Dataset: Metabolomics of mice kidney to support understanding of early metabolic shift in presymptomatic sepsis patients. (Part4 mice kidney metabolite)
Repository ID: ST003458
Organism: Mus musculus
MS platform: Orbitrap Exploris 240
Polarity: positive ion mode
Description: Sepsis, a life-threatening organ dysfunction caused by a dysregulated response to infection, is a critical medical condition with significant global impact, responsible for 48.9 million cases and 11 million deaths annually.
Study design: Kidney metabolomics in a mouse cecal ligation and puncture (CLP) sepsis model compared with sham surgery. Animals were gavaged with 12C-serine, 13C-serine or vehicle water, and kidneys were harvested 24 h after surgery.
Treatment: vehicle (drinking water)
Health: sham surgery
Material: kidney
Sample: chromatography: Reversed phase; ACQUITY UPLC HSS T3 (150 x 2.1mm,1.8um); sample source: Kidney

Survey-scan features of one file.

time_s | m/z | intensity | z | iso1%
404 | 657.119 | 5.6e5 | - | -
405 | 263.142 | 3.7e6 | - | -
405 | 662.884 | 3.2e6 | 2 | 71
405 | 436.254 | 3.2e6 | - | -
405 | 338.205 | 1.7e6 | - | -
405 | 499.804 | 1.5e6 | - | -
405 | 651.133 | 1.3e6 | - | -
405 | 813.412 | 1.3e6 | - | -
405 | 813.663 | 1.2e6 | - | -
405 | 261.145 | 1.2e6 | - | -
405 | 650.932 | 1.1e6 | - | -
405 | 227.175 | 1.1e6 | - | -
405 | 657.520 | 1.0e6 | - | -
405 | 699.673 | 9.2e5 | 2 | 45
405 | 657.320 | 8.7e5 | - | -
405 | 821.146 | 8.3e5 | - | -
405 | 510.069 | 6.7e5 | - | -
405 | 366.202 | 6.6e5 | - | -
405 | 89.797 | 6.1e5 | - | -
405 | 380.218 | 5.1e5 | - | -
405 | 966.494 | 5.0e5 | - | -
405 | 336.192 | 4.9e5 | - | -
405 | 673.874 | 4.6e5 | - | -
405 | 625.366 | 4.3e5 | - | -
405 | 851.793 | 3.8e5 | - | -
405 | 636.325 | 3.6e5 | - | -
406 | 683.338 | 3.4e6 | 3 | 112
406 | 578.852 | 2.0e6 | 2 | 51
406 | 708.563 | 1.9e6 | - | -
406 | 708.763 | 1.8e6 | - | -
406 | 588.018 | 1.8e6 | 3 | 88
406 | 885.702 | 1.7e6 | - | -
406 | 708.964 | 1.6e6 | - | -
406 | 566.352 | 1.5e6 | 2 | 64
406 | 885.450 | 1.3e6 | 2 | 80
406 | 642.351 | 9.7e5 | - | -
406 | 709.164 | 9.4e5 | - | -
406 | 513.006 | 9.3e5 | - | -
406 | 588.995 | 9.0e5 | 3 | 95
406 | 180.102 | 8.6e5 | - | -
406 | 600.315 | 8.4e5 | - | -
406 | 873.812 | 8.3e5 | - | -
406 | 765.171 | 7.6e5 | - | -
406 | 617.306 | 3.4e6 | 2 | 71
406 | 301.152 | 2.5e6 | - | -
406 | 758.377 | 2.3e6 | 2 | 70
406 | 708.047 | 1.8e6 | - | -
406 | 657.675 | 1.2e6 | 3 | 86
406 | 417.235 | 9.6e5 | - | -
406 | 423.258 | 7.9e5 | - | -
406 | 403.255 | 6.7e5 | - | -
406 | 597.837 | 6.6e5 | - | -
406 | 884.728 | 5.3e5 | - | -
406 | 193.143 | 5.1e5 | - | -
406 | 872.251 | 4.6e5 | - | -
406 | 190.086 | 3.3e5 | - | -
406 | 780.422 | 3.2e5 | - | -
407 | 724.995 | 3.0e6 | 3 | 99
407 | 813.201 | 2.8e6 | - | -
407 | 733.629 | 2.7e6 | - | -
407 | 721.367 | 2.3e6 | - | -
407 | 564.360 | 2.2e6 | - | -
407 | 721.702 | 1.3e6 | - | -
407 | 723.426 | 1.2e6 | - | -
407 | 488.254 | 9.2e5 | - | -
407 | 675.855 | 8.1e5 | 2 | 63
407 | 738.874 | 7.1e5 | - | -
407 | 792.922 | 6.9e5 | - | -
407 | 275.113 | 5.3e5 | - | -
407 | 798.944 | 5.0e5 | - | -
407 | 848.397 | 3.8e5 | - | -
408 | 401.276 | 2.5e6 | 1 | 20
408 | 812.951 | 2.4e6 | 2 | 82
408 | 650.562 | 2.1e6 | - | -
408 | 837.484 | 1.8e6 | 2 | 93
408 | 762.780 | 1.7e6 | 3 | 127
408 | 812.700 | 1.6e6 | 1 | 72
408 | 694.914 | 1.6e6 | - | -
408 | 491.287 | 1.5e6 | - | -
408 | 394.234 | 1.5e6 | - | -
408 | 650.763 | 1.4e6 | - | -
408 | 605.295 | 1.3e6 | - | -
408 | 572.587 | 1.3e6 | - | -
408 | 694.664 | 1.1e6 | 2 | 134
408 | 650.963 | 1.1e6 | - | -
408 | 650.362 | 1.1e6 | - | -
408 | 572.814 | 1.1e6 | - | -
408 | 572.337 | 1.0e6 | - | -
408 | 509.943 | 9.9e5 | - | -
408 | 797.102 | 7.1e5 | - | -
408 | 589.824 | 6.1e5 | 2 | 75
408 | 416.216 | 5.3e5 | - | -
408 | 775.402 | 5.0e5 | - | -
408 | 884.474 | 4.2e5 | - | -
408 | 387.297 | 1.8e6 | - | -
408 | 542.786 | 1.3e6 | - | -
408 | 565.013 | 7.2e5 | 3 | 80
408 | 668.570 | 7.2e5 | - | -
408 | 759.940 | 7.1e5 | - | -
408 | 759.772 | 6.8e5 | - | -
408 | 740.172 | 5.5e5 | - | -
409 | 277.158 | 3.0e6 | - | -
409 | 834.708 | 2.9e6 | 2 | 64
409 | 834.960 | 2.7e6 | - | -
409 | 467.200 | 2.6e6 | - | -
409 | 493.303 | 2.2e6 | - | -
409 | 472.325 | 2.0e6 | - | -
409 | 660.474 | 1.9e6 | - | -
409 | 340.163 | 1.8e6 | - | -
409 | 667.969 | 1.8e6 | - | -
409 | 668.169 | 1.7e6 | - | -
409 | 819.769 | 1.4e6 | 3 | 124
409 | 834.458 | 1.4e6 | 1 | 72
409 | 911.483 | 1.2e6 | 3 | 140
409 | 750.877 | 1.1e6 | 2 | 94
409 | 662.900 | 1.0e6 | - | -
409 | 368.195 | 9.2e5 | - | -
409 | 667.767 | 8.8e5 | - | -
409 | 912.487 | 8.3e5 | - | -
409 | 662.649 | 7.8e5 | 2 | 94
409 | 768.892 | 6.2e5 | - | -
409 | 755.454 | 5.8e5 | 3 | 90
409 | 489.182 | 5.4e5 | - | -
409 | 801.434 | 3.7e5 | - | -
410 | 839.474 | 2.1e6 | 2 | 99
410 | 415.303 | 1.9e6 | - | -
410 | 703.393 | 1.6e6 | - | -
410 | 722.366 | 1.1e6 | 2 | 72
410 | 803.446 | 9.1e5 | - | -
410 | 784.095 | 3.1e5 | - | -
410 | 249.127 | 3.6e6 | - | -
410 | 580.832 | 2.8e6 | - | -
410 | 170.118 | 2.8e6 | - | -
410 | 580.664 | 2.4e6 | 3 | 78
410 | 870.243 | 2.3e6 | - | -
410 | 697.199 | 2.2e6 | - | -
410 | 608.404 | 1.9e6 | - | -
410 | 210.110 | 1.7e6 | - | -
410 | 803.588 | 1.3e6 | - | -
410 | 719.148 | 1.2e6 | - | -
410 | 719.397 | 1.2e6 | - | -
410 | 611.336 | 1.2e6 | 3 | 104
410 | 837.805 | 1.0e6 | - | -
410 | 762.743 | 9.7e5 | - | -
410 | 673.992 | 9.6e5 | - | -
410 | 498.832 | 8.3e5 | - | -
410 | 803.732 | 8.3e5 | - | -
410 | 453.259 | 8.1e5 | - | -
410 | 428.797 | 8.1e5 | - | -
410 | 718.897 | 6.8e5 | - | -
410 | 777.121 | 6.6e5 | - | -
410 | 673.390 | 6.3e5 | - | -
410 | 937.016 | 5.8e5 | - | -
410 | 875.988 | 5.4e5 | - | -
410 | 573.813 | 4.3e5 | - | -
410 | 926.219 | 3.8e5 | - | -
411 | 579.316 | 3.0e6 | - | -
411 | 644.687 | 2.6e6 | 3 | 109
411 | 772.383 | 2.2e6 | 2 | 56
411 | 466.292 | 1.5e6 | - | -
411 | 474.282 | 1.4e6 | - | -
411 | 580.498 | 1.4e6 | - | -
411 | 788.072 | 1.4e6 | 3 | 87
411 | 673.791 | 1.3e6 | - | -
411 | 515.258 | 1.3e6 | 3 | 78
411 | 317.126 | 1.0e6 | - | -
411 | 670.854 | 9.7e5 | 2 | 79
411 | 841.734 | 8.9e5 | - | -
411 | 823.431 | 8.6e5 | 2 | 117
411 | 591.306 | 8.0e5 | - | -
411 | 465.214 | 6.4e5 | - | -
411 | 433.248 | 5.7e5 | - | -
411 | 302.208 | 5.1e5 | - | -
411 | 740.780 | 4.0e5 | - | -
412 | 871.206 | 3.1e6 | - | -
412 | 668.113 | 2.6e6 | - | -
412 | 870.954 | 2.4e6 | 2 | 89
412 | 816.454 | 1.8e6 | - | -
412 | 816.702 | 1.7e6 | - | -
412 | 667.862 | 1.7e6 | 2 | 126
412 | 580.277 | 1.4e6 | - | -
412 | 653.563 | 1.2e6 | - | -
412 | 890.146 | 9.4e5 | 3 | 182
412 | 793.416 | 9.1e5 | - | -
412 | 817.205 | 8.2e5 | - | -
412 | 871.709 | 8.1e5 | - | -
412 | 653.763 | 7.1e5 | - | -
412 | 559.315 | 6.8e5 | - | -
412 | 748.419 | 6.6e5 | - | -
412 | 854.761 | 5.5e5 | - | -
412 | 417.271 | 4.8e5 | - | -
412 | 403.255 | 4.6e5 | - | -
412 | 874.225 | 2.3e6 | 2 | 79
412 | 684.385 | 2.3e6 | 2 | 70
412 | 593.807 | 2.2e6 | 2 | 58
412 | 874.476 | 1.9e6 | - | -
412 | 588.333 | 1.9e6 | 2 | 62
412 | 699.582 | 1.9e6 | - | -
412 | 645.944 | 1.8e6 | - | -
412 | 523.349 | 1.7e6 | 1 | 32
412 | 172.133 | 1.5e6 | - | -
412 | 806.677 | 1.5e6 | 1 | 63
412 | 653.362 | 1.3e6 | - | -
412 | 342.239 | 1.1e6 | - | -
412 | 646.145 | 1.1e6 | - | -
412 | 873.973 | 9.8e5 | - | -
412 | 812.082 | 8.8e5 | 3 | 111
412 | 668.614 | 8.8e5 | - | -
412 | 155.107 | 8.0e5 | - | -
412 | 657.360 | 7.7e5 | - | -
412 | 514.335 | 7.7e5 | - | -
412 | 571.356 | 7.4e5 | - | -
412 | 226.141 | 7.1e5 | - | -
412 | 191.972 | 3.5e5 | - | -
413 | 807.179 | 2.7e6 | - | -
413 | 806.928 | 2.6e6 | 2 | 75
413 | 585.385 | 2.4e6 | 2 | 58
413 | 738.384 | 1.8e6 | 3 | 104
413 | 645.744 | 1.8e6 | - | -
413 | 132.102 | 1.8e6 | - | -
413 | 86.096 | 1.6e6 | - | -
413 | 892.967 | 1.5e6 | - | -
413 | 736.632 | 1.4e6 | - | -
413 | 892.717 | 1.3e6 | 2 | 75
413 | 699.982 | 1.3e6 | - | -
413 | 781.213 | 1.0e6 | - | -
413 | 685.327 | 1.0e6 | - | -
413 | 736.379 | 9.8e5 | 2 | 121
413 | 720.884 | 9.7e5 | 2 | 111
413 | 645.543 | 9.2e5 | - | -
413 | 479.774 | 8.9e5 | - | -
413 | 699.380 | 8.5e5 | - | -
413 | 652.413 | 7.9e5 | - | -
413 | 960.510 | 7.8e5 | 3 | 115
413 | 685.995 | 7.6e5 | - | -
413 | 721.058 | 7.4e5 | 3 | 145
413 | 590.356 | 6.9e5 | - | -
413 | 625.092 | 6.4e5 | - | -
413 | 892.465 | 6.3e5 | - | -
413 | 961.513 | 6.0e5 | - | -
413 | 893.470 | 6.0e5 | - | -
413 | 703.492 | 5.7e5 | - | -
413 | 742.399 | 5.7e5 | - | -
413 | 713.389 | 5.5e5 | - | -
413 | 109.101 | 3.0e5 | - | -
414 | 716.874 | 2.4e6 | - | -
414 | 838.212 | 2.4e6 | - | -
414 | 781.325 | 1.7e6 | - | -
414 | 732.686 | 1.4e6 | - | -
414 | 670.772 | 1.4e6 | - | -
414 | 670.972 | 1.4e6 | - | -
414 | 521.289 | 1.3e6 | 2 | 63
414 | 571.318 | 1.2e6 | - | -
414 | 837.963 | 1.1e6 | 2 | 165
414 | 671.173 | 1.1e6 | - | -
414 | 838.712 | 1.1e6 | - | -
414 | 761.091 | 1.1e6 | 3 | 112
414 | 547.292 | 1.0e6 | - | -
414 | 781.438 | 1.0e6 | - | -
414 | 821.128 | 1.0e6 | 3 | 166
414 | 809.082 | 9.7e5 | 3 | 159
414 | 788.445 | 9.7e5 | - | -
414 | 878.738 | 9.3e5 | - | -
414 | 721.135 | 9.3e5 | - | -
414 | 373.245 | 9.0e5 | - | -
414 | 571.068 | 8.5e5 | - | -
414 | 678.356 | 7.9e5 | - | -
414 | 702.697 | 7.7e5 | 3 | 119
414 | 670.571 | 7.2e5 | - | -
414 | 815.420 | 7.2e5 | - | -
414 | 703.191 | 7.2e5 | - | -
414 | 763.840 | 6.6e5 | - | -
414 | 878.986 | 6.0e5 | - | -
414 | 364.223 | 5.4e5 | - | -
414 | 822.456 | 4.4e5 | - | -
414 | 236.113 | 3.4e6 | - | -
414 | 733.188 | 2.3e6 | - | -
414 | 732.937 | 2.1e6 | - | -
414 | 708.716 | 2.1e6 | 3 | 102
414 | 411.201 | 2.0e6 | - | -
414 | 316.223 | 1.6e6 | - | -
414 | 819.442 | 1.4e6 | - | -
414 | 592.316 | 1.4e6 | 2 | 69
414 | 267.132 | 1.4e6 | - | -
414 | 200.128 | 1.1e6 | - | -
414 | 359.229 | 9.3e5 | - | -
414 | 338.205 | 8.1e5 | - | -
414 | 782.425 | 7.4e5 | - | -
414 | 847.693 | 7.3e5 | 2 | 66
414 | 332.218 | 7.1e5 | - | -
414 | 847.944 | 7.0e5 | - | -
414 | 781.753 | 6.7e5 | - | -
414 | 716.990 | 6.6e5 | - | -
414 | 678.557 | 6.4e5 | - | -
414 | 563.316 | 6.3e5 | - | -
414 | 655.755 | 5.3e5 | - | -
414 | 95.085 | 3.3e5 | - | -
415 | 309.181 | 3.7e6 | - | -
415 | 756.399 | 3.1e6 | 2 | 74
415 | 836.427 | 1.7e6 | 3 | 123
415 | 530.355 | 1.4e6 | - | -
415 | 896.230 | 1.3e6 | - | -
415 | 644.036 | 1.2e6 | 3 | 89
415 | 895.982 | 1.2e6 | 2 | 85
415 | 456.282 | 1.1e6 | - | -
415 | 858.948 | 8.2e5 | 2 | 64
415 | 819.832 | 8.0e5 | - | -
415 | 569.278 | 5.8e5 | - | -
416 | 783.711 | 3.4e6 | 2 | 70
416 | 842.200 | 2.8e6 | 2 | 97
416 | 783.460 | 2.1e6 | 1 | 58
416 | 841.951 | 2.0e6 | 2 | 145
416 | 578.377 | 1.9e6 | 2 | 56
416 | 627.170 | 1.7e6 | - | -
416 | 906.473 | 1.4e6 | - | -
416 | 627.373 | 1.2e6 | - | -
416 | 636.694 | 9.0e5 | - | -
416 | 72.081 | 7.6e5 | - | -
416 | 624.350 | 7.1e5 | - | -
416 | 792.086 | 6.3e5 | - | -
416 | 624.952 | 6.3e5 | - | -
416 | 637.362 | 6.2e5 | - | -
416 | 488.250 | 6.1e5 | - | -
416 | 656.357 | 5.2e5 | - | -
416 | 374.229 | 4.8e5 | - | -
416 | 318.181 | 3.8e6 | - | -
416 | 502.786 | 2.7e6 | 2 | 62
416 | 350.208 | 2.5e6 | - | -
416 | 628.367 | 2.3e6 | - | -
416 | 650.349 | 2.0e6 | - | -
416 | 856.837 | 1.8e6 | - | -
416 | 857.037 | 1.5e6 | - | -
416 | 624.821 | 1.4e6 | - | -
416 | 625.072 | 1.4e6 | - | -
416 | 663.711 | 1.4e6 | - | -
416 | 901.466 | 1.2e6 | - | -
416 | 768.281 | 1.2e6 | - | -
416 | 901.213 | 1.2e6 | - | -
416 | 635.900 | 1.2e6 | - | -
416 | 842.830 | 1.0e6 | - | -
416 | 407.229 | 9.4e5 | - | -
416 | 714.363 | 9.2e5 | - | -
416 | 714.202 | 9.1e5 | - | -
416 | 857.238 | 9.1e5 | - | -
416 | 694.709 | 7.1e5 | 3 | 112
416 | 537.291 | 6.6e5 | - | -
416 | 896.732 | 6.4e5 | - | -
416 | 770.451 | 4.7e5 | - | -
416 | 712.391 | 3.5e5 | - | -
417 | 764.398 | 1.8e6 | 1 | 48
417 | 831.459 | 1.7e6 | 3 | 119
417 | 702.585 | 1.7e6 | - | -
417 | 343.165 | 1.4e6 | - | -
417 | 877.478 | 1.3e6 | 2 | 161
417 | 833.093 | 1.2e6 | 3 | 105
417 | 842.629 | 1.2e6 | 3 | 100
417 | 740.411 | 9.8e5 | 3 | 137
417 | 702.187 | 9.5e5 | - | -
417 | 832.464 | 9.4e5 | - | -
417 | 754.157 | 7.6e5 | - | -
417 | 819.224 | 6.3e5 | - | -
417 | 498.804 | 5.7e5 | - | -
417 | 681.831 | 5.5e5 | 2 | 95
417 | 747.417 | 4.0e5 | - | -
418 | 829.897 | 2.0e6 | 2 | 90
418 | 877.730 | 1.8e6 | 2 | 69
418 | 545.817 | 1.3e6 | - | -
418 | 702.389 | 1.1e6 | - | -
418 | 689.816 | 1.1e6 | 2 | 77
418 | 435.260 | 1.1e6 | - | -
418 | 780.674 | 1.0e6 | - | -
418 | 874.969 | 9.3e5 | 2 | 70
418 | 702.785 | 8.9e5 | - | -
418 | 819.627 | 8.7e5 | - | -
418 | 734.910 | 8.5e5 | 2 | 49
418 | 841.434 | 7.3e5 | - | -
418 | 971.266 | 5.2e5 | - | -
418 | 789.427 | 5.1e5 | - | -
418 | 933.346 | 2.0e6 | - | -
418 | 558.323 | 1.2e6 | 3 | 127
418 | 933.288 | 9.7e5 | - | -
418 | 933.229 | 9.2e5 | - | -
418 | 635.356 | 7.6e5 | - | -
418 | 794.377 | 5.1e5 | - | -
418 | 820.027 | 4.6e5 | - | -
418 | 848.438 | 4.4e5 | - | -
418 | 867.471 | 3.8e5 | - | -
419 | 437.274 | 3.9e6 | 1 | 21
419 | 435.240 | 2.6e6 | - | -
419 | 938.230 | 1.9e6 | - | -
419 | 719.426 | 1.8e6 | 2 | 82
419 | 247.111 | 1.7e6 | - | -
419 | 933.464 | 1.6e6 | - | -
419 | 673.176 | 1.5e6 | - | -
419 | 937.978 | 1.5e6 | 2 | 64
419 | 933.405 | 1.4e6 | - | -
419 | 899.737 | 1.0e6 | - | -
419 | 899.487 | 9.3e5 | - | -
419 | 771.157 | 8.1e5 | - | -
419 | 280.174 | 7.1e5 | - | -
